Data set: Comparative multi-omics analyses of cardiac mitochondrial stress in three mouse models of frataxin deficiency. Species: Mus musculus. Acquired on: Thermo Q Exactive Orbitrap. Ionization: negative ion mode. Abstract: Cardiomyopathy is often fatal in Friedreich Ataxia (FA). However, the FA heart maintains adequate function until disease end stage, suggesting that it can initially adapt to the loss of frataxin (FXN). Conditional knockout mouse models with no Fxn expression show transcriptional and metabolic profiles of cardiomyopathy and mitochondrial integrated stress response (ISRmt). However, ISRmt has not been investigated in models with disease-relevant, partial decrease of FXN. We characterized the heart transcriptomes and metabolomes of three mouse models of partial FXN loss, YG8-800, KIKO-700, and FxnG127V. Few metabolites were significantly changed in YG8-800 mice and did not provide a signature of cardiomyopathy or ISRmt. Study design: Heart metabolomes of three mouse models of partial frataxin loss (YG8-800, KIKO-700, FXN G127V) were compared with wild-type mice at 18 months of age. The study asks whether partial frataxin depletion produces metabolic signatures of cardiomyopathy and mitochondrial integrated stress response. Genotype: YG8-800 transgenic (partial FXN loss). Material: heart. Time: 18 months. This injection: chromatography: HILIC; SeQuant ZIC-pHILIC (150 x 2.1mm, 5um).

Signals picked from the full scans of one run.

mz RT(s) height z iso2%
211.036 524 2.7e4 - -
362.131 525 4.4e4 - -
347.034 525 4.1e4 - -
307.043 525 3.8e4 - -
187.010 525 2.9e4 - -
138.056 525 2.9e4 - -
155.010 526 3.0e5 - -
265.030 526 5.7e4 - -
283.013 526 5.5e4 - -
253.050 526 4.3e4 - -
298.079 526 3.5e4 - -
151.076 526 3.5e4 - -
384.125 526 2.8e4 - -
134.036 526 2.7e4 - -
208.986 527 2.7e5 1 32
183.027 527 1.4e5 - -
225.055 527 1.4e5 - -
131.010 527 9.7e4 - -
180.034 527 8.2e4 - -
253.093 527 5.7e4 - -
196.011 527 3.5e4 - -
193.072 527 3.3e4 - -
171.041 527 3.0e4 - -
296.064 527 2.9e4 - -
187.109 529 2.1e5 - -
127.001 529 1.9e5 - -
175.025 529 3.4e4 - -
165.030 529 3.4e4 - -
219.098 529 3.0e4 - -
112.999 530 3.9e5 - -
206.103 530 3.4e5 1 -
461.248 530 6.2e4 - -
184.073 530 5.1e4 - -
624.333 530 4.7e4 - -
622.354 530 3.8e4 - -
154.037 530 3.2e4 - -
699.476 530 3.2e4 - -
182.032 530 3.0e4 - -
620.374 530 2.9e4 - -
381.224 531 2.1e5 1 -
